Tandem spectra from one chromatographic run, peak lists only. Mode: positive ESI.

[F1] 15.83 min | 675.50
strong (>30%): 639.60 657.56
medium (5-30%): 449.41 461.41 515.47 621.52
weak (<5%): 265.18 405.39 431.34 487.42 603.47

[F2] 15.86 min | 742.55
strong (>30%): 657.53 675.55
medium (5-30%): 449.32 639.54
weak (<5%): 461.46 689.50

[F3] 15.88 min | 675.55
strong (>30%): 657.55
medium (5-30%): 405.41 449.42 461.46 515.53 621.59 639.53
weak (<5%): 265.10 387.33 497.50 603.56

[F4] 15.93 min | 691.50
strong (>30%): 233.25 277.18 303.39 321.15 579.38 647.54
medium (5-30%): 221.14 234.98 265.04 275.24 279.17 299.22 309.23 603.56

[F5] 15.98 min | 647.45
strong (>30%): 277.29 321.25 535.46 603.48
medium (5-30%): 233.12 235.12 255.20 265.05 299.25 305.36 309.23 343.29 491.45 559.56

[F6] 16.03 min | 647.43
strong (>30%): 277.28 535.47 603.56
medium (5-30%): 233.17 235.04 265.01 279.24 309.19 321.31 323.33 353.28 365.19 559.41 629.34

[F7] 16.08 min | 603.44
strong (>30%): 277.30 321.26 491.41
medium (5-30%): 209.05 221.08 233.24 279.17 299.28 303.22 309.23 359.29 403.31 515.50 559.52

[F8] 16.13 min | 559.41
strong (>30%): 277.27 447.40
medium (5-30%): 165.07 209.07 233.16 235.15 255.22 265.23 279.16 321.23 359.31 403.42 471.42 515.44

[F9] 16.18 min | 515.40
strong (>30%): 403.36
medium (5-30%): 177.01 209.07 233.25 277.27 315.11 321.23
weak (<5%): 165.09 221.07 279.18 303.30 359.26 427.24 471.43

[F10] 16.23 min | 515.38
strong (>30%): 403.35
medium (5-30%): 177.03 209.10 233.23 277.17 279.17 315.23 321.20 471.37
weak (<5%): 165.01 235.09 303.26 359.30 427.44

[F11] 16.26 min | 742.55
strong (>30%): 657.53 675.57
medium (5-30%): 449.30 461.36 639.58
weak (<5%): 621.62

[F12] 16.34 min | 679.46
strong (>30%): 221.08 265.17 309.27 371.23 441.28 485.49 591.48 635.47 661.45
medium (5-30%): 353.33 397.22 415.44 459.52 547.38

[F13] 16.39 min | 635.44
strong (>30%): 221.08 265.05 309.20 327.28 353.27 415.51 547.44 591.53
medium (5-30%): 355.34 371.32 397.30 485.37 503.31 529.43

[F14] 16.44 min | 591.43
strong (>30%): 177.04 221.06 265.13 309.21 327.21 353.28 397.24 459.50 485.52 503.44 547.47
medium (5-30%): 415.37 529.53 573.38

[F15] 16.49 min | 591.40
strong (>30%): 177.00 221.08 265.10 309.19 327.19 353.29 441.40 459.47 503.47 547.40 573.37
medium (5-30%): 283.17 371.26 397.31

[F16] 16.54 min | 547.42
strong (>30%): 176.95 221.14 265.16 309.17 353.32 397.33 415.37 459.30 503.45
medium (5-30%): 175.06 283.20 327.21 441.29 529.48

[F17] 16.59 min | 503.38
strong (>30%): 177.02 221.09 265.12 309.13 397.30 415.41 459.29
medium (5-30%): 175.05 283.21 327.28 353.23 371.28 441.39 485.37

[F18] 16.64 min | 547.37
strong (>30%): 177.03 221.09 265.21 309.29 353.32 459.45 503.43
medium (5-30%): 283.22 327.38 397.37 415.33 441.33 485.65 529.30

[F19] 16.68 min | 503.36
strong (>30%): 177.03 221.09 265.19 353.34 397.18 415.40 459.43
medium (5-30%): 223.13 267.12 283.25 309.19 371.29 441.23 485.42

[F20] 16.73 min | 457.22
strong (>30%): 215.10 279.19 397.20
medium (5-30%): 157.08 173.04 175.07 197.02 205.08 217.07 233.05 275.07 293.16 335.09 337.27

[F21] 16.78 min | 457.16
strong (>30%): 215.03 279.12 397.19
medium (5-30%): 157.07 172.97 174.95 197.14 205.07 217.08 233.16 275.21 293.19 335.16 337.27

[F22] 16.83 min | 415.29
strong (>30%): 132.99 177.04 221.13 309.23 327.23 371.36
medium (5-30%): 175.09 223.22 239.13 265.11 283.18 353.31 397.35
weak (<5%): 131.00

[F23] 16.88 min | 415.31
strong (>30%): 132.96 177.09 221.12 327.28 371.34
medium (5-30%): 223.20 265.23 283.15 309.26 353.24 397.26
weak (<5%): 175.00 195.11 239.04

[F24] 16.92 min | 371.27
strong (>30%): 132.93 177.05 283.14 327.31
medium (5-30%): 221.16 239.22 265.14 309.19 353.22
weak (<5%): 175.10 195.09

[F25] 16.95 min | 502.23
strong (>30%): 425.16 485.02
medium (5-30%): 277.13 467.26
weak (<5%): 337.27 466.50 483.82

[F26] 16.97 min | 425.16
strong (>30%): 217.12 277.16
medium (5-30%): 130.91 158.96 173.04 175.07 189.15 199.09 365.25 407.28
weak (<5%): 235.15 259.18 306.91

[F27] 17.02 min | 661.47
strong (>30%): 291.18 335.35
medium (5-30%): 235.17 247.24 255.23 265.14 279.14 299.33 309.24 317.14 343.29 535.45 573.53 617.51

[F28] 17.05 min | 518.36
strong (>30%): 157.06 199.15 217.17 259.11 277.21 337.15 423.19
medium (5-30%): 159.05 160.97 203.06 235.17 295.21 319.09 363.01

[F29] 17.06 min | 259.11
strong (>30%): 203.06 217.18
medium (5-30%): 174.99 189.13 199.11

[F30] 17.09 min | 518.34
strong (>30%): 156.95 199.05 217.15 259.14 277.15 337.15 423.18
medium (5-30%): 159.07 160.96 203.00 235.08 295.16 319.07 362.98

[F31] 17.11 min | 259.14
strong (>30%): 202.97 217.17
medium (5-30%): 175.07 189.06 199.06
weak (<5%): 157.13 161.01

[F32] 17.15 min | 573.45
strong (>30%): 291.31 447.43
medium (5-30%): 165.09 177.05 221.06 235.20 247.27 255.18 265.14 317.24 335.30 359.27 485.48 529.50

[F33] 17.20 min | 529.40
strong (>30%): 291.25 335.19 403.26
medium (5-30%): 177.09 191.04 209.06 235.18 247.25 279.12 315.25 317.31 359.22 441.43 485.38

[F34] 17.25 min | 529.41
strong (>30%): 291.21 335.21 403.29
medium (5-30%): 165.06 177.06 209.11 221.16 247.18 279.20 315.28 317.35 359.21 441.27 485.46

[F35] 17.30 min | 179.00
strong (>30%): 132.94 161.05
medium (5-30%): 92.96 106.91 120.91 122.89 135.04
weak (<5%): 136.98 150.98

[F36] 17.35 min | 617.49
strong (>30%): 291.28 335.26 491.33
medium (5-30%): 209.15 235.26 247.25 265.18 279.23 299.30 309.23 403.30 447.37 529.41 573.53

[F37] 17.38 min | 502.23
strong (>30%): 336.97 484.99
medium (5-30%): 158.96 199.14 217.15 259.05 277.13 336.28 483.92
weak (<5%): 157.01 276.51 319.06 467.07

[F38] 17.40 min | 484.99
strong (>30%): 259.12 291.38 359.28
medium (5-30%): 157.12 159.05 165.03 176.91 188.99 199.11 208.94 217.13 247.26 271.16 336.49

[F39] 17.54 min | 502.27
strong (>30%): 277.01 337.06 484.93
medium (5-30%): 157.04 159.03 199.12 217.17 259.12 484.04
weak (<5%): 319.06 466.94

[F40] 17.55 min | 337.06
strong (>30%): 159.04 217.17 259.13 277.14 295.12
medium (5-30%): 157.12 199.01 202.82 235.18
weak (<5%): 175.14 258.48

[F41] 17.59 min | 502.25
strong (>30%): 259.13 277.00 337.02 484.86
medium (5-30%): 157.04 158.99 199.14 217.13 466.97
weak (<5%): 319.05 483.72

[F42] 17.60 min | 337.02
strong (>30%): 159.09 217.11 259.19 277.17 295.23
medium (5-30%): 157.13 173.01 199.19 235.26

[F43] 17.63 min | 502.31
strong (>30%): 259.07 277.08 337.00 484.98
medium (5-30%): 156.98 158.99 199.16 217.13 484.19
weak (<5%): 319.16 467.01

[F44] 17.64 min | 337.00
strong (>30%): 159.07 217.15 235.23 259.14 277.15 295.13
medium (5-30%): 156.98 199.06 203.15
weak (<5%): 175.03

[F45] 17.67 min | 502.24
strong (>30%): 277.09 337.19 485.00
medium (5-30%): 156.98 158.98 199.11 217.16 259.11 336.55 484.10
weak (<5%): 319.06 467.05

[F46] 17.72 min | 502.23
strong (>30%): 277.05 336.99 485.02
medium (5-30%): 159.00 199.11 217.13 259.13 484.11
weak (<5%): 157.07

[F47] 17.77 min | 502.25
strong (>30%): 336.94 485.03
medium (5-30%): 159.07 199.10 217.12 259.04 276.56 277.19 484.21
weak (<5%): 156.98

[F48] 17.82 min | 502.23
strong (>30%): 336.99 485.01
medium (5-30%): 158.99 199.07 217.05 259.09 277.08 483.96
weak (<5%): 156.98 467.10

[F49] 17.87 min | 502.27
strong (>30%): 336.98 485.04
medium (5-30%): 159.03 199.10 217.08 259.06 277.03 484.01
weak (<5%): 157.03

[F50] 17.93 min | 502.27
strong (>30%): 337.09 485.11
medium (5-30%): 158.99 199.10 217.06 259.14 277.00 484.01
weak (<5%): 336.48 359.29

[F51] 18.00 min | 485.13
strong (>30%): 215.16 337.17 397.14
medium (5-30%): 157.10 172.99 175.01 197.07 233.14 257.26 279.16 295.21 321.23 355.26 425.32

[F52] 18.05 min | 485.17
strong (>30%): 215.09 321.22 337.21 397.19
medium (5-30%): 156.98 172.99 175.11 197.14 233.20 257.19 279.20 295.24 355.21 425.21

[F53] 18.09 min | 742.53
strong (>30%): 657.46 675.52
medium (5-30%): 449.37 461.47 639.52
weak (<5%): 621.64

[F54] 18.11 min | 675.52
strong (>30%): 657.56
medium (5-30%): 405.43 449.38 461.46 621.68 639.53
weak (<5%): 265.19 515.47

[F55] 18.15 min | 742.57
strong (>30%): 657.56 675.58
medium (5-30%): 449.34 461.40 639.58
weak (<5%): 349.21 621.51

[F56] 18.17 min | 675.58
strong (>30%): 657.55
medium (5-30%): 449.34 461.33 621.62 639.60
weak (<5%): 265.15 405.35 515.46

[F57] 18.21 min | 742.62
strong (>30%): 657.52 675.49
medium (5-30%): 449.43 461.34 639.51
weak (<5%): 621.59

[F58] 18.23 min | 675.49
strong (>30%): 639.59 657.63
medium (5-30%): 265.23 405.33 449.40 461.47 621.59
weak (<5%): 331.38 443.37 497.45 515.48

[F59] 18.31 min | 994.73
strong (>30%): 449.40 621.63 639.52 657.62 713.69 909.78 927.78
medium (5-30%): 425.38 513.45 515.38 531.44 595.62 927.14 945.78

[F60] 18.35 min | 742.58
strong (>30%): 657.50 675.49
medium (5-30%): 449.30 461.34 639.50
weak (<5%): 707.45

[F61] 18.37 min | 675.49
strong (>30%): 657.62
medium (5-30%): 265.19 405.38 449.36 461.39 515.43 621.60 639.59
weak (<5%): 487.43 603.50

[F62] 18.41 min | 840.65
strong (>30%): 537.65 551.61
medium (5-30%): 523.56 549.63 563.67 565.70 567.55 577.75
weak (<5%): 535.71

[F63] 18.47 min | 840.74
strong (>30%): 537.61 551.68
medium (5-30%): 523.71 549.70 563.73 565.72 577.75
weak (<5%): 535.63 567.52

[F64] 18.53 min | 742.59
strong (>30%): 657.50 675.48
medium (5-30%): 449.34 461.44 639.58
weak (<5%): 707.40

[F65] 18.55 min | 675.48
strong (>30%): 639.58 657.52
medium (5-30%): 405.30 449.30 461.40 515.57 603.52 621.53
weak (<5%): 265.22

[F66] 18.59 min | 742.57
strong (>30%): 657.57 675.51
medium (5-30%): 449.38 461.44 639.61
weak (<5%): 621.47 689.58

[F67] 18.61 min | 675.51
strong (>30%): 657.58
medium (5-30%): 449.45 461.49 515.49 621.64 639.51
weak (<5%): 265.25 405.36

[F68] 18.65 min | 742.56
strong (>30%): 657.50 675.47
medium (5-30%): 449.32 461.35 639.52
weak (<5%): 621.59 689.44

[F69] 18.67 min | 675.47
strong (>30%): 657.53
medium (5-30%): 265.14 449.34 461.31 515.44 621.52 639.60
weak (<5%): 405.34

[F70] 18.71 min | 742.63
strong (>30%): 657.50 675.49
medium (5-30%): 449.42 461.39 639.60
weak (<5%): 689.44 707.37

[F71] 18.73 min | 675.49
strong (>30%): 657.50
medium (5-30%): 449.39 461.41 515.44 621.60 639.57
weak (<5%): 265.19 405.41 497.40

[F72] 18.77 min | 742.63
strong (>30%): 657.46 675.51
medium (5-30%): 449.32 639.59
weak (<5%): 461.45

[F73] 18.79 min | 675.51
strong (>30%): 639.57 657.56
medium (5-30%): 449.43 461.41 515.52 621.56
weak (<5%): 265.06 405.38 603.65

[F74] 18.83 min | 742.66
strong (>30%): 657.50 675.49
medium (5-30%): 449.30 639.51
weak (<5%): 461.44 689.41

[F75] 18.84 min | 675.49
strong (>30%): 657.51
medium (5-30%): 449.32 461.44 515.50 621.58 639.61
weak (<5%): 265.22 405.34 603.57

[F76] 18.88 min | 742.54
strong (>30%): 657.51 675.53
medium (5-30%): 449.34 639.47
weak (<5%): 461.38

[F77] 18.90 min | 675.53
strong (>30%): 639.55 657.51
medium (5-30%): 449.37 461.43 515.48 621.57
weak (<5%): 265.19 405.31 487.39

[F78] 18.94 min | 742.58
strong (>30%): 657.50 675.49
medium (5-30%): 449.36 639.55
weak (<5%): 461.47 689.46 707.44

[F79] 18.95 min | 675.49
strong (>30%): 639.60 657.60
medium (5-30%): 449.38 461.37 515.47 621.56
weak (<5%): 265.25 405.32

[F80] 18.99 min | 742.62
strong (>30%): 657.57 675.47
medium (5-30%): 449.34 639.51
weak (<5%): 689.51

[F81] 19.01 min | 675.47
strong (>30%): 639.60 657.54
medium (5-30%): 449.45 461.42 515.52 621.62
weak (<5%): 265.20 405.42 603.61

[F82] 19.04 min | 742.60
strong (>30%): 657.52 675.50
medium (5-30%): 449.34 639.55
weak (<5%): 689.46 707.42

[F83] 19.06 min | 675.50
strong (>30%): 657.58
medium (5-30%): 405.45 449.33 461.39 515.51 621.58 639.58
weak (<5%): 265.22

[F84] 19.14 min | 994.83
strong (>30%): 449.41 621.64 639.57 657.55 713.66 909.76 927.71
medium (5-30%): 429.45 431.31 443.40 515.42 531.43 595.62 945.75

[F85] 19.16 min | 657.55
strong (>30%): 639.63
medium (5-30%): 371.40 411.45 429.45 443.44 469.43 513.53 565.51 595.57 603.59 613.63 621.63
weak (<5%): 191.04 449.30

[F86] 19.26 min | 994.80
strong (>30%): 449.35 621.54 639.52 657.53 713.62 909.76 927.68
medium (5-30%): 425.47 429.47 443.45 513.43 515.33 603.53 945.87

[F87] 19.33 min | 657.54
strong (>30%): 639.48
medium (5-30%): 443.39 449.45 487.53 595.76 603.65 621.74
weak (<5%): 331.36 371.37 389.34 425.32 515.55 531.44 613.49

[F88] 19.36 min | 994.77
strong (>30%): 449.38 621.58 639.54 657.53 713.60 909.70 927.68
medium (5-30%): 429.39 431.33 443.44 515.39 531.43 603.63 945.74

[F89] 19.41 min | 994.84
strong (>30%): 449.40 621.63 639.51 657.62 713.59 909.70 927.67
medium (5-30%): 429.39 431.30 443.40 515.35 531.45 603.61 945.80

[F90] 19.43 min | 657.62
strong (>30%): 639.64
medium (5-30%): 315.36 425.33 429.48 443.46 449.34 513.49 621.55
weak (<5%): 247.22 331.09 455.60 595.52 603.35 613.59

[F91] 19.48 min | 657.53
strong (>30%): 639.62
medium (5-30%): 429.50 443.51 449.46 595.69 621.51
weak (<5%): 239.19 281.11 289.30 329.28 339.31 411.36 425.43 513.52

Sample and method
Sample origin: Celastrus orbiculatus
Acquired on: Thermo LTQ
Study: 20200424 Celastrace orbiculatus CBNU
